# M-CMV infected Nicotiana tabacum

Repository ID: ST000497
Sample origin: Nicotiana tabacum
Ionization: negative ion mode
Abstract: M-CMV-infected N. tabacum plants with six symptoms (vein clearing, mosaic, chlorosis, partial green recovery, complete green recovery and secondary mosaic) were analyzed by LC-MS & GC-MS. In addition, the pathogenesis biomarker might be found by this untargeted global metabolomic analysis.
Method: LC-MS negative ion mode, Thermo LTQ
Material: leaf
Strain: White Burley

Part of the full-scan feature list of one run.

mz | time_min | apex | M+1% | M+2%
753.0 | 4.10 | 8.0e2 | - | -
982.5 | 4.10 | 8.0e2 | - | -
325.3 | 4.11 | 4.1e3 | - | -
335.4 | 4.11 | 2.0e3 | 37 | -
280.7 | 4.11 | 1.7e3 | - | -
250.8 | 4.12 | 3.1e3 | - | -
365.3 | 4.12 | 1.3e3 | - | -
443.3 | 4.12 | 1.3e3 | - | -
237.2 | 4.12 | 1.2e3 | - | -
286.9 | 4.12 | 9.5e2 | - | -
902.0 | 4.12 | 9.3e2 | - | -
267.0 | 4.13 | 1.7e3 | - | -
223.0 | 4.13 | 1.6e3 | - | -
563.3 | 4.13 | 1.4e3 | - | -
375.4 | 4.13 | 7.3e2 | - | -
739.5 | 4.13 | 7.3e2 | - | -
263.2 | 4.14 | 3.4e3 | - | -
846.3 | 4.14 | 9.9e2 | - | -
440.6 | 4.14 | 8.3e2 | - | -
868.4 | 4.14 | 2.9e3 | - | -
871.6 | 4.14 | 2.8e3 | 20 | -
635.4 | 4.14 | 2.8e3 | 31 | -
712.4 | 4.14 | 2.1e3 | 41 | -
587.0 | 4.14 | 1.5e3 | - | -
96.1 | 4.14 | 1.4e3 | - | -
472.4 | 4.14 | 1.3e3 | - | -
459.5 | 4.14 | 1.2e3 | - | -
451.1 | 4.14 | 8.4e2 | - | -
393.1 | 4.14 | 7.2e2 | - | -
823.4 | 4.15 | 1.9e3 | - | -
817.9 | 4.15 | 1.9e3 | - | -
311.2 | 4.15 | 1.8e3 | - | -
343.3 | 4.15 | 1.2e3 | - | -
961.6 | 4.15 | 1.1e3 | - | -
636.7 | 4.15 | 1.0e3 | - | -
81.0 | 4.16 | 3.6e3 | - | -
616.8 | 4.16 | 8.8e2 | - | -
272.2 | 4.16 | 7.7e2 | - | -
665.6 | 4.16 | 7.5e2 | - | -
204.1 | 4.17 | 5.4e3 | - | -
254.6 | 4.17 | 3.5e3 | - | -
316.2 | 4.17 | 3.4e3 | - | -
607.4 | 4.17 | 1.8e3 | - | -
217.8 | 4.17 | 1.6e3 | - | -
705.5 | 4.17 | 1.6e3 | - | -
510.6 | 4.17 | 1.4e3 | - | -
252.3 | 4.17 | 1.0e3 | - | -
545.4 | 4.17 | 1.0e3 | - | -
715.3 | 4.17 | 9.6e2 | - | -
973.6 | 4.17 | 9.2e2 | - | -
532.5 | 4.17 | 9.0e2 | - | -
841.6 | 4.17 | 8.3e2 | - | -
734.2 | 4.17 | 7.9e2 | - | -
539.4 | 4.17 | 7.1e2 | - | -
845.8 | 4.17 | 7.1e2 | - | -
455.2 | 4.17 | 1.7e3 | - | -
432.3 | 4.17 | 1.6e3 | - | -
271.1 | 4.17 | 1.6e3 | - | -
259.0 | 4.17 | 9.6e2 | - | -
932.0 | 4.17 | 8.4e2 | - | -
827.6 | 4.17 | 8.4e2 | - | -
615.5 | 4.17 | 7.3e2 | - | -
317.3 | 4.18 | 5.1e3 | - | -
411.2 | 4.18 | 5.0e3 | - | -
365.2 | 4.18 | 3.4e3 | - | -
366.2 | 4.18 | 1.7e3 | - | -
205.1 | 4.18 | 1.6e3 | - | -
388.6 | 4.18 | 1.5e3 | - | -
324.7 | 4.18 | 1.3e3 | - | -
389.5 | 4.18 | 1.3e3 | - | -
390.0 | 4.18 | 1.3e3 | - | -
663.5 | 4.18 | 1.1e3 | 65 | -
426.6 | 4.18 | 8.6e2 | - | -
827.3 | 4.18 | 8.3e2 | - | -
410.6 | 4.18 | 8.3e2 | - | -
598.4 | 4.18 | 8.0e2 | - | -
537.2 | 4.18 | 7.8e2 | - | -
641.3 | 4.18 | 7.5e2 | - | -
702.6 | 4.18 | 7.5e2 | - | -
968.2 | 4.18 | 7.1e2 | - | -
410.9 | 4.19 | 5.6e3 | 43 | -
154.3 | 4.19 | 3.7e3 | - | -
341.3 | 4.19 | 3.3e3 | - | -
699.3 | 4.19 | 2.6e3 | 64 | -
541.4 | 4.19 | 2.2e3 | - | -
389.0 | 4.19 | 2.0e3 | - | -
724.5 | 4.19 | 1.3e3 | 67 | -
415.1 | 4.19 | 1.1e3 | - | -
298.3 | 4.19 | 1.0e3 | - | -
783.6 | 4.19 | 8.7e2 | - | -
763.5 | 4.20 | 2.2e3 | - | -
872.4 | 4.20 | 8.0e2 | - | -
337.5 | 4.20 | 7.3e2 | - | -
943.5 | 4.20 | 7.2e2 | - | -
215.0 | 4.20 | 4.2e3 | 13 | -
543.0 | 4.20 | 1.6e3 | - | -
489.3 | 4.20 | 1.4e3 | - | -
401.2 | 4.20 | 1.2e3 | - | -
801.4 | 4.20 | 1.1e3 | - | -
723.5 | 4.20 | 9.6e2 | - | -
469.3 | 4.20 | 9.2e2 | - | -
473.4 | 4.20 | 8.8e2 | - | -
392.9 | 4.20 | 8.7e2 | - | -
646.4 | 4.20 | 7.4e2 | - | -
408.3 | 4.20 | 7.1e2 | - | -
323.2 | 4.21 | 5.5e3 | 28 | -
803.4 | 4.21 | 3.0e3 | 77 | -
433.2 | 4.21 | 1.9e3 | 39 | -
405.2 | 4.21 | 1.4e3 | - | -
824.5 | 4.21 | 1.2e3 | - | -
499.4 | 4.21 | 1.1e3 | - | -
849.5 | 4.21 | 8.7e2 | - | -
533.0 | 4.21 | 8.2e2 | - | -
620.5 | 4.21 | 7.0e2 | - | -
96.1 | 4.22 | 1.4e3 | - | -
391.1 | 4.22 | 1.2e3 | - | -
874.5 | 4.22 | 1.0e3 | - | -
561.3 | 4.22 | 1.0e3 | - | -
843.3 | 4.22 | 9.9e2 | - | -
637.5 | 4.22 | 9.9e2 | 47 | -
404.2 | 4.22 | 7.8e2 | - | -
111.4 | 4.23 | 5.2e3 | - | -
427.3 | 4.23 | 2.9e3 | 39 | -
230.9 | 4.23 | 1.9e3 | - | -
663.2 | 4.23 | 1.4e3 | - | -
633.4 | 4.23 | 7.4e2 | - | -
265.0 | 4.23 | 2.0e3 | - | -
271.3 | 4.23 | 1.8e3 | - | -
467.4 | 4.23 | 1.7e3 | 43 | -
577.4 | 4.23 | 1.2e3 | - | -
265.9 | 4.23 | 7.4e2 | - | -
579.5 | 4.23 | 7.3e2 | - | -
463.2 | 4.23 | 7.0e2 | - | -
853.0 | 4.24 | 1.4e3 | - | -
376.3 | 4.24 | 1.2e3 | - | -
490.5 | 4.24 | 1.2e3 | - | -
287.2 | 4.24 | 9.7e2 | - | -
643.3 | 4.24 | 9.1e2 | 61 | -
321.2 | 4.25 | 6.3e3 | - | -
206.8 | 4.25 | 1.7e3 | - | -
831.5 | 4.25 | 1.6e3 | 48 | -
853.5 | 4.25 | 1.4e3 | - | -
578.4 | 4.25 | 8.5e2 | - | -
841.2 | 4.25 | 7.5e2 | - | -
263.2 | 4.25 | 7.3e2 | - | -
417.2 | 4.26 | 1.2e3 | - | -
851.0 | 4.26 | 1.1e3 | - | -
660.4 | 4.26 | 1.0e3 | - | -
759.2 | 4.26 | 7.5e2 | - | -
403.3 | 4.27 | 6.0e3 | 25 | -
223.1 | 4.27 | 4.3e3 | 25 | -
273.0 | 4.27 | 3.8e3 | 22 | -
818.4 | 4.27 | 1.6e3 | - | -
766.1 | 4.27 | 7.9e2 | - | -
425.2 | 4.27 | 7.4e2 | - | -
851.5 | 4.27 | 7.3e2 | - | -
356.4 | 4.27 | 4.6e3 | 34 | -
341.2 | 4.27 | 3.5e3 | - | -
236.2 | 4.27 | 2.6e3 | - | -
822.4 | 4.27 | 1.6e3 | - | -
222.5 | 4.27 | 1.5e3 | - | -
293.1 | 4.27 | 1.2e3 | - | -
419.2 | 4.27 | 1.0e3 | - | -
455.2 | 4.27 | 1.0e3 | - | -
531.2 | 4.27 | 8.7e2 | - | -
303.4 | 4.27 | 8.3e2 | - | -
365.4 | 4.27 | 7.1e2 | - | -
325.3 | 4.28 | 6.0e3 | - | -
326.4 | 4.28 | 2.3e3 | - | -
821.4 | 4.28 | 1.8e3 | - | -
689.4 | 4.28 | 1.4e3 | - | -
410.4 | 4.28 | 8.9e2 | - | -
522.5 | 4.28 | 8.1e2 | - | -
852.5 | 4.28 | 8.1e2 | - | -
153.1 | 4.29 | 5.4e3 | - | -
215.1 | 4.29 | 3.2e3 | - | -
835.4 | 4.29 | 3.0e3 | 42 | 18
413.2 | 4.29 | 1.4e3 | - | -
312.4 | 4.29 | 1.3e3 | - | -
817.6 | 4.29 | 1.3e3 | - | -
206.2 | 4.29 | 9.4e2 | - | -
478.6 | 4.29 | 9.0e2 | - | -
936.8 | 4.29 | 7.3e2 | - | -
449.2 | 4.30 | 2.6e3 | 40 | -
346.3 | 4.30 | 1.7e3 | - | -
409.3 | 4.30 | 1.5e3 | - | -
541.5 | 4.30 | 1.4e3 | - | -
347.3 | 4.30 | 1.1e3 | - | -
518.8 | 4.30 | 9.2e2 | - | -
532.6 | 4.30 | 9.0e2 | - | -
487.3 | 4.30 | 8.8e2 | - | -
579.4 | 4.30 | 8.7e2 | - | -
358.5 | 4.30 | 7.5e2 | - | -
352.5 | 4.30 | 7.0e2 | - | -
399.2 | 4.31 | 4.6e3 | - | -
335.4 | 4.31 | 2.5e3 | - | -
618.5 | 4.31 | 2.4e3 | 53 | -
178.2 | 4.31 | 1.6e3 | - | -
607.3 | 4.31 | 1.1e3 | - | -
834.5 | 4.31 | 8.1e2 | - | -
